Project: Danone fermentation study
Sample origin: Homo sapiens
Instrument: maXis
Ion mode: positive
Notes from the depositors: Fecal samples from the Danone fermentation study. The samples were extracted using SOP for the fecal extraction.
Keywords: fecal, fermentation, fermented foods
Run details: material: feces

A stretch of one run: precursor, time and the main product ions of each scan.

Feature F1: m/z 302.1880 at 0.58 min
102.071 , 24; 102.090 , 30; 118.919 , 28; 126.969 , 33; 128.074 , 20; 129.050 , 23; 137.059 , 36; 149.013 , 28; 151.074 , 27; 152.019 , 30; 152.069 , 25; 153.042 , 21; 155.030 , 20; 157.053 , 32; 158.095 , 22; 162.076 , 47; 177.059 , 33; 181.049 , 23; 182.973 , 20; 183.113 , 34; 187.111 , 21; 191.021 , 25; 193.137 , 28; 202.109 , 100; 213.077 , 27; 217.102 , 20; 221.060 , 24; 223.056 , 34; 240.053 , 29; 243.066 , 24; 248.863 , 21; 265.149 , 28; 268.064 , 22; 283.125 , 49; 284.081 , 22; 300.201 , 24

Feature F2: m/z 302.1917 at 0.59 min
102.091 , 9; 113.062 , 6; 123.116 , 18; 128.068 , 5; 128.099 , 5; 128.140 , 5; 139.026 , 5; 145.050 , 8; 158.087 , 7; 162.079 , 9; 166.084 , 5; 178.052 , 7; 179.046 , 6; 190.952 , 5; 198.071 , 5; 199.045 , 5; 202.107 , 23; 206.047 , 5; 207.029 , 5; 215.057 , 6; 221.060 , 7; 223.065 , 7; 227.053 , 6; 239.103 , 5; 244.177 , 5; 253.809 , 5; 256.052 , 6; 256.152 , 5; 256.946 , 5; 266.005 , 6; 272.044 , 8; 282.050 , 7; 283.128 , 15; 292.059 , 6; 296.999 , 7; 302.196 , 100

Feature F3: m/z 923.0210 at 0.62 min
185.045 , 4; 185.946 , 4; 229.918 , 4; 232.931 , 4; 245.936 , 7; 246.919 , 6; 247.930 , 22; 248.913 , 10; 250.914 , 6; 252.982 , 4; 259.945 , 4; 319.937 , 5; 320.924 , 4; 321.889 , 5; 321.922 , 11; 331.989 , 4; 339.940 , 7; 341.934 , 5; 371.829 , 4; 431.951 , 7; 453.941 , 6; 454.935 , 7; 474.943 , 5; 543.955 , 5; 547.143 , 4; 563.963 , 6; 565.960 , 16; 566.981 , 5; 651.490 , 5; 677.975 , 34; 678.981 , 9; 755.008 , 4; 789.981 , 56; 790.990 , 9; 792.018 , 4; 923.014 , 100

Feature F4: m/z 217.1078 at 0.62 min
105.033 , 100; 142.086 , 25; 155.069 , 33; 160.985 , 19; 168.925 , 24; 170.078 , 23; 171.054 , 38; 173.125 , 25; 179.006 , 30; 179.102 , 37; 183.111 , 19; 184.141 , 37; 188.069 , 19; 190.967 , 28; 195.050 , 47; 196.046 , 21; 209.065 , 18; 215.019 , 23

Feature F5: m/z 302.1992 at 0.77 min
89.022 , 8; 96.077 , 7; 98.025 , 11; 98.975 , 8; 102.091 , 100; 103.094 , 14; 105.042 , 9; 110.059 , 9; 115.050 , 9; 118.926 , 9; 123.120 , 24; 127.050 , 7; 152.952 , 10; 155.089 , 9; 167.029 , 7; 172.058 , 11; 174.058 , 7; 189.129 , 7; 197.018 , 13; 209.078 , 8; 211.041 , 15; 214.164 , 6; 242.112 , 7; 243.052 , 11; 244.884 , 7; 248.881 , 8; 253.013 , 12; 254.069 , 7; 256.941 , 7; 275.093 , 7; 278.905 , 9; 279.068 , 8; 292.068 , 7; 300.122 , 8; 300.144 , 10

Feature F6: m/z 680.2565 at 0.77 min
129.055 , 4; 171.037 , 4; 215.018 , 4; 283.014 , 3; 304.902 , 3; 335.806 , 3; 337.033 , 4; 337.104 , 53; 338.085 , 4; 338.110 , 8; 365.084 , 4; 365.138 , 100; 366.143 , 25; 366.260 , 5; 427.030 , 3; 444.414 , 4; 486.909 , 4; 500.922 , 3; 513.495 , 3; 523.083 , 5; 531.999 , 3; 663.190 , 4

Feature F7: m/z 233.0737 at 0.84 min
105.034 , 16; 106.034 , 3; 143.002 , 6; 158.097 , 6; 160.988 , 5; 179.001 , 8; 192.982 , 5; 198.152 , 6; 207.015 , 6; 209.064 , 8; 209.951 , 4; 210.899 , 4; 210.954 , 5; 211.941 , 4; 215.019 , 5; 216.021 , 9; 233.077 , 100

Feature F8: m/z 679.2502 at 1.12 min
143.066 , 4; 234.079 , 3; 252.997 , 4; 279.140 , 4; 292.255 , 8; 337.066 , 7; 337.106 , 58; 338.059 , 6; 338.108 , 15; 348.956 , 4; 352.028 , 3; 365.135 , 100; 366.142 , 13; 400.370 , 3; 400.968 , 3; 407.037 , 3; 412.796 , 3; 459.857 , 5; 524.862 , 3; 527.167 , 4; 542.457 , 4; 587.997 , 3; 590.978 , 6; 594.852 , 4; 600.026 , 3; 603.798 , 3; 604.580 , 4; 609.466 , 4; 635.978 , 4; 654.591 , 3

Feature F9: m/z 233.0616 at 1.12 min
105.034 , 51; 113.961 , 67; 152.045 , 81; 181.084 , 65; 182.988 , 53; 196.026 , 46; 199.007 , 74; 209.068 , 42; 211.925 , 42; 215.021 , 100; 215.053 , 42; 225.957 , 44

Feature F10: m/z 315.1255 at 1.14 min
105.033 , 12; 149.060 , 100; 150.064 , 10

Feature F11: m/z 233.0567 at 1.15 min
105.034 , 25; 128.010 , 36; 131.039 , 37; 163.077 , 50; 178.998 , 47; 195.035 , 36; 197.009 , 41; 211.024 , 31; 215.023 , 100

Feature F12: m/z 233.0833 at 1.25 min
105.032 , 73; 149.007 , 33; 155.972 , 28; 160.022 , 47; 163.077 , 27; 164.084 , 52; 189.036 , 31; 190.089 , 41; 197.010 , 100; 214.953 , 41

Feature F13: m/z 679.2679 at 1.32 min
139.041 , 5; 143.065 , 6; 183.099 , 4; 228.060 , 3; 318.901 , 4; 337.102 , 56; 338.105 , 9; 363.155 , 6; 365.001 , 4; 365.136 , 100; 366.138 , 26; 367.131 , 4; 385.099 , 5; 399.967 , 3; 402.933 , 6; 425.008 , 4; 458.866 , 4; 496.990 , 6; 536.781 , 6; 541.871 , 3; 545.943 , 4; 552.115 , 4; 601.814 , 4; 635.460 , 5

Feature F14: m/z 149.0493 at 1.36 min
105.033 , 100; 125.003 , 5; 132.006 , 5; 135.109 , 6; 139.052 , 7

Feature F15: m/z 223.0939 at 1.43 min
84.081 , 7; 95.048 , 9; 105.033 , 12; 120.917 , 10; 176.979 , 7; 195.018 , 6; 205.043 , 5; 223.091 , 100

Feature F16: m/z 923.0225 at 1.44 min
187.008 , 5; 196.960 , 5; 229.920 , 25; 245.936 , 14; 246.924 , 5; 250.911 , 8; 270.927 , 5; 278.967 , 5; 309.979 , 6; 317.935 , 5; 321.905 , 12; 321.932 , 18; 337.102 , 7; 339.940 , 17; 341.933 , 6; 365.151 , 5; 389.373 , 6; 411.939 , 9; 433.943 , 8; 451.964 , 6; 453.953 , 7; 454.930 , 5; 523.951 , 5; 543.952 , 6; 545.959 , 8; 565.964 , 28; 637.306 , 7; 657.972 , 10; 670.124 , 6; 677.974 , 55; 689.446 , 5; 769.980 , 10; 789.915 , 9; 789.991 , 74; 820.862 , 5; 923.015 , 100

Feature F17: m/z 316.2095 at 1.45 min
105.034 , 10; 106.037 , 3; 149.059 , 100; 150.060 , 12; 216.124 , 9; 316.213 , 25

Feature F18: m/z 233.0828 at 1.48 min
105.033 , 100; 110.109 , 43; 161.035 , 36; 183.045 , 60; 197.013 , 64; 201.051 , 36; 202.079 , 45; 204.019 , 43; 207.049 , 33; 218.073 , 90; 220.774 , 40

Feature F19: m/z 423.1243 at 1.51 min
123.043 , 29; 135.045 , 5; 139.017 , 4; 139.037 , 83; 147.044 , 19; 148.050 , 6; 149.057 , 5; 161.061 , 5; 165.056 , 14; 180.982 , 5; 205.098 , 4; 207.072 , 6; 209.060 , 4; 214.084 , 5; 223.092 , 7; 225.025 , 6; 225.055 , 4; 247.094 , 4; 252.918 , 4; 255.051 , 5; 255.980 , 4; 260.064 , 6; 271.018 , 5; 274.036 , 5; 291.038 , 7; 291.085 , 100; 292.177 , 6; 301.206 , 4; 325.065 , 4; 328.976 , 4; 337.218 , 4; 365.136 , 9; 373.797 , 5; 375.222 , 8; 382.003 , 5; 390.875 , 4

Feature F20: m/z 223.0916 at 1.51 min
84.961 , 5; 95.048 , 7; 105.036 , 5; 142.949 , 6; 151.994 , 6; 158.967 , 5; 161.089 , 5; 163.081 , 4; 197.020 , 6; 206.113 , 4; 207.136 , 7; 210.894 , 5; 215.020 , 4; 223.094 , 100

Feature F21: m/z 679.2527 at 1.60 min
115.030 , 4; 324.046 , 3; 337.105 , 40; 337.329 , 3; 338.110 , 15; 352.840 , 3; 365.054 , 4; 365.080 , 7; 365.134 , 100; 366.143 , 27; 367.142 , 6; 369.109 , 4; 444.992 , 3; 470.485 , 4; 498.530 , 4; 560.520 , 3; 665.276 , 3

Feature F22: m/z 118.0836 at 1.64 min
116.970 , 6; 117.980 , 10; 118.086 , 100

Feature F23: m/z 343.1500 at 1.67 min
105.031 , 33; 144.101 , 10; 146.056 , 9; 163.074 , 100; 164.080 , 5; 165.084 , 7; 171.876 , 8; 181.030 , 5; 181.050 , 10; 182.058 , 7; 184.988 , 6; 195.021 , 11; 199.055 , 5; 211.018 , 5; 211.058 , 5; 212.040 , 6; 220.207 , 4; 221.005 , 6; 223.033 , 7; 227.920 , 6; 238.075 , 5; 239.057 , 5; 243.053 , 4; 249.068 , 4; 255.063 , 5; 264.094 , 4; 277.049 , 4; 285.111 , 5; 298.107 , 5; 319.719 , 6; 323.285 , 6; 341.239 , 7; 341.269 , 6

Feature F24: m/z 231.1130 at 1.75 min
84.958 , 10; 96.047 , 16; 105.035 , 23; 117.061 , 12; 130.093 , 25; 145.085 , 25; 149.058 , 13; 153.040 , 13; 154.053 , 13; 156.079 , 9; 158.095 , 30; 159.097 , 23; 163.074 , 13; 166.064 , 14; 168.079 , 52; 169.089 , 12; 171.065 , 15; 176.941 , 9; 177.089 , 10; 180.006 , 11; 181.025 , 11; 188.072 , 32; 189.018 , 13; 191.030 , 10; 194.996 , 15; 198.110 , 11; 209.042 , 14; 209.066 , 58; 213.926 , 12; 214.084 , 26; 215.023 , 41; 218.070 , 36; 219.010 , 13; 231.115 , 100

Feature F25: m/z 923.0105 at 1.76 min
173.990 , 5; 183.953 , 5; 185.949 , 11; 212.913 , 5; 229.923 , 5; 245.934 , 9; 246.916 , 8; 247.932 , 15; 249.934 , 5; 250.911 , 8; 299.925 , 5; 317.942 , 5; 318.941 , 4; 319.936 , 7; 321.929 , 15; 339.941 , 14; 414.851 , 4; 453.946 , 9; 454.936 , 5; 503.191 , 4; 514.680 , 5; 521.973 , 5; 543.977 , 5; 547.982 , 9; 563.958 , 5; 564.499 , 4; 565.970 , 18; 657.972 , 11; 677.923 , 6; 677.976 , 28; 688.782 , 6; 788.081 , 4; 789.267 , 5; 789.990 , 64; 790.990 , 7; 923.010 , 100

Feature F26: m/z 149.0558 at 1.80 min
105.034 , 100; 130.008 , 7; 144.156 , 7; 146.966 , 8

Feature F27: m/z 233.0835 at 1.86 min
76.926 , 46; 105.032 , 100; 137.061 , 25; 143.032 , 20; 147.046 , 19; 155.069 , 26; 158.080 , 29; 158.102 , 24; 158.986 , 29; 159.105 , 26; 160.990 , 23; 166.060 , 18; 173.059 , 20; 179.000 , 44; 190.962 , 23; 197.013 , 41; 198.079 , 21; 209.068 , 17; 209.260 , 28; 211.049 , 18; 212.003 , 17; 215.011 , 21; 215.091 , 37; 218.069 , 90; 219.107 , 22; 220.037 , 29; 220.800 , 24; 221.025 , 20; 230.954 , 19

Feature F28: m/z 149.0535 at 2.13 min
84.941 , 8; 105.034 , 100; 120.890 , 11

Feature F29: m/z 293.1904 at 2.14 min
84.081 , 2; 85.067 , 3; 89.056 , 2; 102.091 , 17; 103.096 , 2; 105.034 , 3; 123.115 , 21; 128.111 , 4; 137.095 , 3; 145.051 , 7; 146.046 , 2; 149.049 , 2; 170.198 , 3; 172.083 , 2; 193.139 , 58; 194.143 , 4; 202.107 , 25; 203.106 , 4; 228.032 , 3; 228.109 , 2; 232.103 , 2; 247.138 , 2; 260.081 , 2; 274.057 , 2; 287.021 , 2; 287.093 , 2; 293.193 , 100

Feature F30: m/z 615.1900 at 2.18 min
301.071 , 14; 336.682 , 3; 337.104 , 100; 338.108 , 28; 339.102 , 8; 339.176 , 4; 426.999 , 3; 487.765 , 3; 515.997 , 4; 613.244 , 3

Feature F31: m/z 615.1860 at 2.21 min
301.071 , 18; 337.104 , 100; 338.108 , 18

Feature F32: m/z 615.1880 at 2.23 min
99.047 , 5; 149.097 , 3; 162.946 , 4; 199.119 , 4; 219.066 , 4; 245.108 , 5; 246.906 , 5; 251.201 , 3; 261.073 , 4; 298.965 , 4; 301.069 , 13; 302.074 , 3; 323.052 , 4; 337.103 , 100; 338.108 , 22; 339.000 , 3; 345.179 , 4; 409.181 , 6; 409.243 , 4; 411.190 , 4; 419.669 , 6; 423.056 , 3; 431.066 , 5; 441.153 , 3; 444.995 , 4; 450.922 , 4; 461.217 , 3; 463.241 , 3; 469.055 , 3; 471.012 , 5; 516.665 , 5; 533.727 , 4; 549.168 , 4; 577.096 , 5; 613.202 , 5; 613.273 , 4

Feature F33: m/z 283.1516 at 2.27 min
105.039 , 10; 108.042 , 4; 124.042 , 5; 126.050 , 5; 126.087 , 5; 135.114 , 5; 143.091 , 16; 145.056 , 5; 159.083 , 6; 160.081 , 4; 161.058 , 4; 165.058 , 5; 168.072 , 4; 172.058 , 8; 178.049 , 4; 178.955 , 3; 183.115 , 3; 189.100 , 7; 193.071 , 5; 196.105 , 4; 200.044 , 5; 201.053 , 5; 202.113 , 5; 212.105 , 9; 212.974 , 4; 243.147 , 14; 245.232 , 7; 247.181 , 4; 264.133 , 7; 265.137 , 7; 265.241 , 4; 266.147 , 5; 283.152 , 100

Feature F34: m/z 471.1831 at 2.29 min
139.038 , 9; 140.040 , 10; 150.059 , 6; 155.054 , 9; 170.958 , 6; 171.059 , 8; 185.049 , 7; 195.009 , 6; 202.120 , 6; 231.110 , 7; 241.120 , 7; 249.087 , 6; 257.044 , 7; 259.072 , 7; 269.036 , 7; 298.085 , 10; 317.074 , 7; 320.098 , 11; 330.971 , 6; 340.076 , 9; 347.083 , 9; 349.134 , 7; 369.237 , 7; 372.149 , 7; 373.085 , 6; 394.117 , 7; 406.151 , 6; 417.118 , 7; 418.737 , 6; 437.289 , 8; 440.184 , 10; 464.238 , 7; 468.682 , 7; 469.142 , 19; 469.294 , 7; 471.185 , 100

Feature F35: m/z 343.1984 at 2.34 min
102.091 , 6; 105.033 , 33; 125.022 , 8; 126.126 , 6; 128.987 , 5; 136.062 , 7; 138.053 , 4; 141.020 , 4; 143.092 , 6; 145.048 , 19; 146.051 , 5; 151.046 , 7; 162.074 , 6; 163.075 , 95; 163.990 , 5; 164.073 , 14; 175.073 , 5; 181.048 , 10; 195.079 , 7; 202.107 , 61; 228.009 , 5; 228.119 , 7; 231.005 , 5; 243.149 , 44; 245.151 , 8; 251.102 , 5; 280.168 , 5; 283.232 , 5; 284.188 , 5; 285.107 , 6; 302.068 , 5; 309.131 , 5; 322.034 , 7; 325.097 , 6; 341.151 , 8; 343.199 , 100

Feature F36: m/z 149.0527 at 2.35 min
99.004 , 20; 105.033 , 100; 122.017 , 17; 134.011 , 15; 135.100 , 31

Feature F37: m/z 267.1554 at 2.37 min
83.048 , 3; 95.050 , 3; 121.032 , 3; 121.099 , 3; 123.111 , 3; 126.088 , 5; 128.069 , 4; 151.073 , 4; 160.081 , 3; 161.048 , 3; 166.083 , 3; 167.063 , 3; 171.025 , 2; 180.068 , 3; 193.911 , 3; 194.057 , 4; 197.021 , 4; 198.122 , 4; 200.041 , 3; 205.095 , 3; 209.072 , 4; 209.104 , 5; 210.076 , 3; 215.012 , 5; 221.079 , 4; 221.119 , 3; 222.079 , 3; 235.061 , 3; 247.111 , 3; 248.912 , 4; 249.107 , 5; 249.140 , 3; 250.110 , 3; 265.101 , 3; 265.139 , 3; 267.157 , 100

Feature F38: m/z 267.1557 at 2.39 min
85.031 , 3; 105.033 , 7; 131.085 , 4; 137.062 , 3; 153.989 , 2; 156.036 , 4; 164.061 , 4; 165.053 , 3; 166.054 , 3; 170.055 , 3; 178.051 , 3; 183.046 , 2; 194.076 , 4; 195.025 , 4; 197.011 , 3; 203.052 , 5; 207.114 , 3; 208.079 , 4; 209.068 , 5; 213.097 , 3; 214.176 , 3; 224.176 , 3; 225.952 , 5; 228.066 , 3; 237.044 , 5; 244.136 , 3; 249.113 , 3; 250.158 , 3; 265.094 , 2; 265.138 , 3; 267.153 , 100

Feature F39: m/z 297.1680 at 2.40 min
84.082 , 12; 95.056 , 10; 102.090 , 20; 106.932 , 7; 111.078 , 10; 121.066 , 11; 125.101 , 13; 131.947 , 7; 135.083 , 8; 137.074 , 13; 138.095 , 8; 141.126 , 9; 145.044 , 9; 151.991 , 7; 152.073 , 7; 161.060 , 11; 170.996 , 7; 185.021 , 7; 193.140 , 9; 197.046 , 10; 208.134 , 7; 213.094 , 11; 216.117 , 28; 223.051 , 9; 223.175 , 9; 225.038 , 9; 234.005 , 8; 234.081 , 10; 239.061 , 14; 245.119 , 7; 250.083 , 17; 254.120 , 8; 261.063 , 7; 283.154 , 14; 295.151 , 14; 297.167 , 100

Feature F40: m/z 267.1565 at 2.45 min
91.074 , 2; 112.035 , 3; 121.108 , 3; 126.130 , 2; 131.081 , 2; 140.077 , 3; 152.118 , 1; 153.091 , 2; 153.992 , 2; 157.046 , 2; 167.015 , 1; 167.089 , 2; 167.104 , 2; 173.052 , 2; 177.000 , 1; 181.116 , 2; 193.075 , 2; 197.008 , 3; 201.099 , 2; 203.075 , 2; 206.071 , 2; 207.089 , 2; 213.113 , 2; 215.025 , 2; 221.157 , 2; 223.088 , 2; 231.122 , 2; 235.073 , 2; 238.912 , 2; 248.146 , 1; 249.111 , 1; 249.148 , 6; 257.263 , 3; 265.103 , 2; 265.165 , 2; 267.154 , 100
